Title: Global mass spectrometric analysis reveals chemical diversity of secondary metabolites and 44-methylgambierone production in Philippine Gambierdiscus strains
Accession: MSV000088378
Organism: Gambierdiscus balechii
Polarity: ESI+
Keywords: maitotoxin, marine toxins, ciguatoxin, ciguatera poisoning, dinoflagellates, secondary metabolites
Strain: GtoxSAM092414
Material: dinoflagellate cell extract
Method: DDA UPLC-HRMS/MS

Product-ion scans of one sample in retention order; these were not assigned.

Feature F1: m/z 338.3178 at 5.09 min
107.088	999
109.096	517
100.069	419
155.085	373
111.086	339
105.067	333
125.099	299
145.100	293
121.106	270
165.050	270
108.094	264
123.118	264
114.097	253
157.102	241
175.044	230
133.098	224
135.119	224
170.195	224
110.098	207
250.131	201
159.112	195
131.080	190
153.074	190
149.138	184
152.063	184
296.337	184
298.302	184
119.083	172
122.103	166
164.030	155
167.091	155
292.073	155
103.051	149
251.058	149
156.091	144
207.212	144

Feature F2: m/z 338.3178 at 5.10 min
107.084	999
135.112	651
100.075	622
121.101	559
109.098	537
111.077	451
128.140	377
105.065	280
110.092	240
126.103	240
251.103	240
294.340	240
114.086	234
123.120	234
125.092	234
296.323	234
149.128	205
131.087	194
170.107	183
142.126	177
108.085	171
133.102	171
129.061	166
119.090	154
167.083	154
164.030	148
184.108	148
297.345	148
112.080	143
165.037	143
177.159	143
185.204	143
191.103	143
156.175	137
163.153	137
209.128	137

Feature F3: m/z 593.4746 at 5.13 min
281.172	999
335.253	596
336.261	88
282.178	78
481.308	41
169.052	22
482.314	17
283.193	11

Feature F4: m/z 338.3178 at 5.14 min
100.075	999
109.105	700
121.104	618
107.086	576
111.082	389
114.091	326
152.068	319
143.086	312
157.107	305
156.096	264
110.113	257
171.114	222
132.082	215
133.093	215
128.112	201
108.092	180
165.064	180
284.296	173
245.144	166
295.221	166
119.081	160
127.045	160
209.065	160
120.088	153
145.095	153
105.067	146
125.101	146
141.074	146
199.136	146
282.178	146
298.299	146
106.068	139
123.080	139
232.139	139
248.987	139
279.107	139

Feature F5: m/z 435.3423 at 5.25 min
133.100	999
107.086	354
179.106	333
161.095	287
105.069	251
134.103	85
135.119	74
121.063	68
119.086	61
109.098	55
180.116	31
137.064	31
123.043	29
162.101	25
146.068	24
151.116	23
108.092	23
132.096	21
106.076	17
115.054	16
131.092	16
143.084	14
103.055	12
117.073	12
163.169	12

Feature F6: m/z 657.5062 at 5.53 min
381.236	999
325.221	689
107.084	682
117.078	619
135.123	426
161.136	372
121.104	364
409.122	356
128.106	349
355.217	349
133.109	325
119.092	318
359.259	310
183.121	302
591.485	302
173.144	287
216.094	279
333.229	279
131.087	271
145.105	263
147.121	263
143.079	255
163.150	255
575.418	255
105.071	240
129.050	240
327.954	240
639.506	240
382.252	232
615.946	232
111.047	201
171.114	201
211.153	201
255.094	201
241.045	194
265.142	194

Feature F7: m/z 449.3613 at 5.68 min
449.366	999
337.245	493
149.023	325
338.245	211
183.107	205
173.146	193
150.031	187
155.078	180
151.025	175
121.068	156
226.222	150
268.876	150
392.245	150
126.124	132
210.129	132
224.043	132
109.105	120
111.036	120
117.065	120
164.077	120
143.047	114
175.958	114
306.174	114
107.086	108
223.064	108
292.223	108
371.184	108
145.061	102
162.099	102
164.922	102
110.064	96
123.043	96
221.091	96
262.168	96
288.159	96
407.192	96

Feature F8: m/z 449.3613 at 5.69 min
449.357	999
337.234	519
142.028	133
338.249	130
149.020	115
251.093	98
107.968	95
253.955	87
127.038	84
165.077	84
238.842	84
169.083	81
137.121	78
156.070	66
229.131	66
408.477	66
411.261	64
150.031	61
159.119	61
209.139	61
441.911	58
111.987	55
186.087	55
201.003	55
223.122	55
237.153	55
369.322	55
415.387	55
136.086	52
294.213	52
238.150	49
255.172	49
264.166	49
323.217	49
184.892	46
431.274	46

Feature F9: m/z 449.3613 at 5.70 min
449.366	999
337.234	198
107.966	60
338.260	57
126.987	46
388.280	46
198.133	41
149.013	35
163.119	35
182.966	35
184.897	31
186.093	31
200.192	31
322.386	31
124.934	28
277.098	28
197.100	27
175.147	26
150.036	24
173.055	24
375.930	24
111.987	23
196.957	23
211.141	23
125.051	22
166.075	22
199.105	22
201.171	22
269.131	22
353.865	22
151.091	20
176.123	20
279.200	20
321.359	20
327.087	20
191.185	19

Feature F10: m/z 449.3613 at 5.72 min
449.357	999
337.230	184
338.230	54
149.025	54
107.962	35
109.109	21
282.233	21
354.265	19
107.088	19
116.057	18
388.308	18
396.060	18
422.284	18
124.078	17
339.228	17
156.083	16
125.060	15
142.077	15
127.036	14
159.125	14
155.062	14
161.017	14
211.115	14
279.090	14
420.377	14
135.114	13
162.999	13
165.077	13
184.883	13
392.132	13
150.031	12
264.183	12
308.239	12
410.419	12
108.094	12
135.009	12

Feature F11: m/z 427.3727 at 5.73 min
121.099	999
139.110	902
185.117	215
111.118	89
122.105	59
149.095	47
140.113	46
107.086	46
131.082	36
165.090	30
101.056	23
119.083	15
105.069	14
186.118	12

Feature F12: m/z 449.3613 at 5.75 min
449.361	999
337.234	240
149.025	96
338.249	53
139.071	43
150.034	40
164.121	35
166.122	32
213.004	32
160.117	29
165.093	29
292.696	27
175.074	26
184.892	26
226.124	25
182.148	24
411.439	24
120.092	23
199.090	23
445.812	23
237.115	22
335.272	22
133.060	21
158.114	20
323.173	20
378.167	20
390.343	20
181.977	19
107.086	18
107.966	18
128.064	18
142.067	18
168.996	18
377.319	18
420.385	18
109.064	18

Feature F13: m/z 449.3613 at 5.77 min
449.357	999
149.025	691
150.024	279
337.230	216
153.102	166
359.278	163
151.033	148
338.241	133
131.087	113
183.129	110
165.090	104
164.085	101
187.144	98
390.290	98
174.093	95
126.094	92
393.226	89
136.088	83
235.157	83
409.201	83
101.060	80
140.075	80
378.222	80
107.962	77
147.118	74
154.073	74
185.112	74
390.177	71
123.114	68
105.071	65
112.078	65
181.092	65
117.071	62
119.086	62
121.029	62
133.105	62

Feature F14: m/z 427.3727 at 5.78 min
165.090	999
121.101	356
139.110	272
149.095	192
137.095	142
177.089	115
163.111	114
185.117	87
107.084	72
135.081	69
191.108	65
119.086	64
166.098	63
131.085	58
205.123	49
175.112	49
109.105	45
187.110	34
105.071	33
159.114	33
111.118	30
173.098	28
133.100	27
164.113	27
140.116	26
122.103	24
145.105	24
176.083	23
150.101	21
178.095	20
162.065	20
203.112	20
201.122	19
112.121	16
186.126	16
160.094	16

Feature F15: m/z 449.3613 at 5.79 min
149.025	999
150.031	469
449.361	257
107.964	164
165.095	157
133.074	116
264.063	116
138.089	113
152.083	113
139.079	106
337.241	103
151.028	96
145.110	92
166.090	89
245.070	89
125.110	86
153.092	86
178.095	86
121.027	82
296.252	82
105.065	79
123.118	79
408.320	79
109.098	75
119.081	75
184.216	75
409.367	75
163.072	72
129.075	68
220.088	68
234.207	68
322.081	68
198.130	65
122.033	62
168.148	62
173.014	62

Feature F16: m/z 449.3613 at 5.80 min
149.028	999
150.031	444
165.090	207
101.062	181
337.256	178
107.964	137
135.076	130
145.105	130
119.083	122
124.124	122
151.028	111
199.067	104
111.041	100
139.086	100
204.148	96
125.062	92
151.143	92
329.078	92
335.313	92
111.987	89
388.365	89
110.105	85
122.029	85
137.119	81
221.109	78
118.074	74
144.930	74
203.112	74
210.064	74
147.079	70
164.082	70
285.104	70
121.029	67
174.144	67
131.054	63
154.978	63

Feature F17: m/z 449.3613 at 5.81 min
149.028	999
150.026	395
166.093	230
337.234	224
143.101	219
121.023	203
137.095	187
258.089	187
119.081	182
138.067	171
197.092	160
148.130	150
411.198	144
177.089	139
139.084	134
145.110	134
159.075	134
362.224	134
107.971	128
207.182	128
155.073	123
135.073	118
154.093	118
158.967	118
279.196	118
125.058	112
151.023	112
183.961	112
210.117	112
156.086	107
291.105	107
432.235	107
165.077	102
153.033	96
163.114	96
175.112	96

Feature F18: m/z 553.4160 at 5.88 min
313.180	999
314.195	140
299.353	94
551.639	87
109.100	63
553.409	58
121.101	51
311.300	50
312.171	48
325.173	45
107.971	42
239.139	42
145.056	38
119.086	35
134.096	35
221.127	34
264.213	34
293.098	33
302.227	33
385.186	33
298.359	31
137.129	30
158.114	30
161.139	30
315.161	29
344.293	29
485.338	28
263.190	27
270.284	27
133.102	26
175.112	26
197.100	26
248.877	26
397.200	26
111.043	24
177.023	24

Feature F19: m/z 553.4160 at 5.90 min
313.177	999
109.098	175
314.188	152
551.639	127
123.118	112
299.360	98
110.105	91
239.139	82
298.355	77
127.079	69
317.176	63
186.151	59
111.073	55
221.140	53
316.186	53
145.073	51
263.203	51
107.962	48
224.110	46
300.352	46
315.197	46
535.383	46
124.126	42
135.119	40
353.430	40
183.121	38
312.175	38
538.479	38
105.065	37
171.117	37
151.146	35
156.096	35
471.332	35
144.937	34
158.965	34
225.125	34

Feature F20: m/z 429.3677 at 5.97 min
165.090	999
149.098	160
137.095	131
163.111	122
177.094	113
191.108	75
166.093	64
205.120	62
135.081	55
107.086	51
159.117	43
175.109	37
119.086	36
121.101	35
109.102	34
176.080	33
145.098	27
187.110	27
162.065	23
133.100	22
173.127	22
219.136	22
190.097	21
131.085	21
105.069	21
203.109	20
139.071	19
123.080	19
189.097	17
201.134	16
164.113	15
186.104	15
179.112	15
151.076	15
172.090	14
120.090	14

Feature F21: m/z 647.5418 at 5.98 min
335.219	999
391.241	183
336.224	121
313.282	78
392.241	34
337.219	32

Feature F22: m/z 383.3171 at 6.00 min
107.086	999
161.095	993
175.112	799
105.071	644
109.100	633
135.116	577
119.086	541
121.101	506
149.093	477
143.086	413
145.100	400
157.100	389
131.087	377
163.114	365
133.105	312
171.120	265
147.081	248
117.069	225
159.117	221
162.099	220
129.071	180
108.087	179
123.114	177
142.077	164
155.085	156
173.095	156
128.062	146
189.131	143
176.115	108
144.089	106
247.243	104
146.070	99
122.108	93
120.084	90
185.134	90
177.162	86

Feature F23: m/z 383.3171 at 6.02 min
161.095	999
105.069	708
107.084	699
175.112	626
135.114	561
119.086	484
109.100	448
149.095	427
163.114	402
121.101	401
131.085	322
157.100	290
147.079	245
133.102	232
143.086	223
145.100	216
162.104	211
171.120	176
128.062	148
123.116	146
159.117	144
129.068	142
117.071	140
142.077	121
155.085	76
247.247	74
148.085	70
146.078	69
108.087	67
189.125	66
183.116	65
169.099	64
176.118	64
173.103	60
110.107	59
141.067	57

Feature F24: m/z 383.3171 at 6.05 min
161.095	999
107.084	712
175.109	591
135.116	552
105.069	481
109.098	458
149.095	361
119.083	342
121.099	341
163.111	262
131.085	255
157.100	234
133.100	199
145.103	199
143.084	194
147.079	168
129.068	124
162.099	118
142.077	115
123.114	111
171.114	104
159.119	100
117.067	94
128.062	90
247.243	66
146.070	60
176.115	56
155.085	53
189.125	53
185.131	48
173.098	46
106.072	45
177.129	43
137.131	40
130.077	40
108.085	40

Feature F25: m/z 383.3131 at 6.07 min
161.095	999
107.084	700
175.112	698
135.116	538
109.100	525
105.069	517
119.083	387
149.095	348
163.111	327
121.099	321
131.085	267
157.102	245
145.100	212
143.084	209
133.100	206
147.079	193
162.101	115
171.117	115
129.066	109
123.114	107
142.080	97
117.069	97
128.062	97
159.114	89
247.240	79
189.128	60
155.085	54
176.112	54
173.095	51
146.075	48
215.147	41
141.067	41
108.087	40
197.132	40
201.125	40
185.128	38

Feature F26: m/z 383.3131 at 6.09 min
161.095	999
107.084	739
175.112	660
135.116	599
105.069	508
109.100	480
149.095	356
119.086	346
121.099	327
163.111	299
157.100	280
131.085	255
143.084	206
133.100	197
145.103	190
147.079	153
123.118	126
171.120	112
159.117	112
162.099	112
129.071	111
117.067	100
142.077	94
128.062	85
247.243	74
176.118	65
146.070	61
155.085	60
173.095	55
189.125	52
185.134	49
201.128	48
136.119	48
169.102	47
141.069	42
108.087	41

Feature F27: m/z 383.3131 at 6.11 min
161.095	999
107.084	735
175.112	636
135.116	608
109.100	482
105.069	467
121.101	365
163.111	344
119.083	331
149.098	327
133.100	243
157.102	241
145.100	232
131.085	218
147.079	210
143.081	170
123.118	140
129.071	133
171.114	127
159.114	114
128.064	102
142.077	99
247.247	96
162.099	89
117.071	84
185.131	74
173.130	70
137.133	68
146.073	66
176.115	59
156.096	56
155.085	54
191.179	51
136.124	50
169.099	50
148.088	48

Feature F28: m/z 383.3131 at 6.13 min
161.095	999
175.115	764
107.086	749
109.100	682
135.116	673
149.095	483
105.069	475
121.101	470
119.086	440
163.111	404
157.100	364
131.085	294
143.089	277
145.100	275
133.102	273
147.081	243
117.067	228
171.114	190
129.068	165
159.117	162
142.082	159
123.080	157
162.104	154
185.131	151
128.062	127
247.247	124
155.085	120
146.073	118
108.090	110
160.084	101
115.054	94
169.099	94
144.084	93
148.085	90
176.118	89
213.162	83

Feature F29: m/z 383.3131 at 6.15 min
109.100	999
161.095	990
105.069	819
135.119	741
107.086	732
119.086	732
175.109	705
133.102	587
131.087	490
121.101	430
157.105	403
145.105	389
163.114	334
147.074	327
149.095	289
143.091	265
171.122	225
142.077	222
123.114	207
201.125	182
117.067	171
129.075	169
128.057	158
159.117	158
173.098	154
155.093	151
158.104	151
185.137	147
146.107	138
189.122	136
212.168	120
197.135	118
169.110	109
247.256	109
111.118	105
137.131	105

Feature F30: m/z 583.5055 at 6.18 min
158.965	999
107.968	746

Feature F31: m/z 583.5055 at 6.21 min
158.962	999

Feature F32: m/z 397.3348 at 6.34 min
161.095	999
149.020	712
175.115	663
107.088	639
105.069	570
121.099	489
143.086	489
109.102	475
163.116	467
119.083	456
135.119	443
145.103	400
157.100	357
131.087	351
147.076	300
123.116	265
117.069	248
133.102	227
171.117	202
162.099	196
240.112	166
159.125	162
129.068	156
189.122	144
156.088	135
177.127	134
142.080	130
173.136	123
224.079	123
146.070	111
185.134	110
128.057	109
164.121	107
201.128	106
211.147	106
111.114	105

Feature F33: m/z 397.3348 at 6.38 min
161.095	999
107.086	631
175.115	593
105.071	536
135.119	516
121.099	491
109.100	462
149.093	452
119.086	429
163.111	352
145.098	336
131.085	319
157.102	302
147.079	292
143.086	274
133.098	230
123.116	181
171.114	178
162.101	177
159.117	145
177.162	142
129.066	139
211.153	126
128.057	120
117.067	116
142.080	108
176.112	106
189.122	105
111.116	97
146.068	92
160.086	87
173.095	86
215.141	73
169.099	70
155.088	69
156.094	69

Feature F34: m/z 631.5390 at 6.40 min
319.220	999
375.260	220

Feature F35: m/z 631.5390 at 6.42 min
319.224	999
375.252	214

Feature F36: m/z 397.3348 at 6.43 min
161.097	999
107.086	652
109.100	584
175.115	535
135.116	490
121.099	467
119.086	426
105.071	417
149.023	401
163.111	307
145.105	292
143.084	267
157.102	253
147.083	218
123.118	211
131.082	211
133.105	185
171.112	157
159.117	155
177.159	154
162.099	152
111.116	138
117.069	118
142.082	106
173.098	102
201.128	99
129.066	97
189.128	96
108.087	92
176.115	92
261.251	90
110.064	90
155.085	80
185.128	80
128.059	76
197.126	76

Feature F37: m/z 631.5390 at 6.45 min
319.224	999

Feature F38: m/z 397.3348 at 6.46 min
149.025	999
107.084	648
161.097	542
175.115	542
135.116	419
109.100	397
121.099	341
105.069	283
119.083	249
163.114	244
177.170	237
240.108	208
133.105	203
157.100	203
129.068	194
252.073	191
173.092	189
131.078	186
145.098	186
143.086	181
147.079	174
123.114	172
128.062	169
379.329	157
162.101	150
189.142	133
118.090	128
266.085	128
117.076	126
215.144	119
150.024	116
107.964	114
137.133	109
171.117	109
185.134	109
268.088	109

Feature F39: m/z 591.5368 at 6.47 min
183.138	999
169.158	402
109.102	318
251.233	268
153.127	213
135.114	139
141.125	113
121.099	105
107.082	93
123.114	85
279.230	75
184.136	74
252.242	51
149.133	49
137.131	48
170.168	46
313.278	40
261.222	37
151.146	35
233.225	34
119.083	32
163.150	26
110.107	25
111.080	25
154.129	25
131.082	24
136.119	21
105.071	21
133.105	21
139.108	19
181.161	19
108.092	18
280.240	17
147.118	17
113.055	16
155.139	16

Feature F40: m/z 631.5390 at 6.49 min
319.224	999
375.248	149
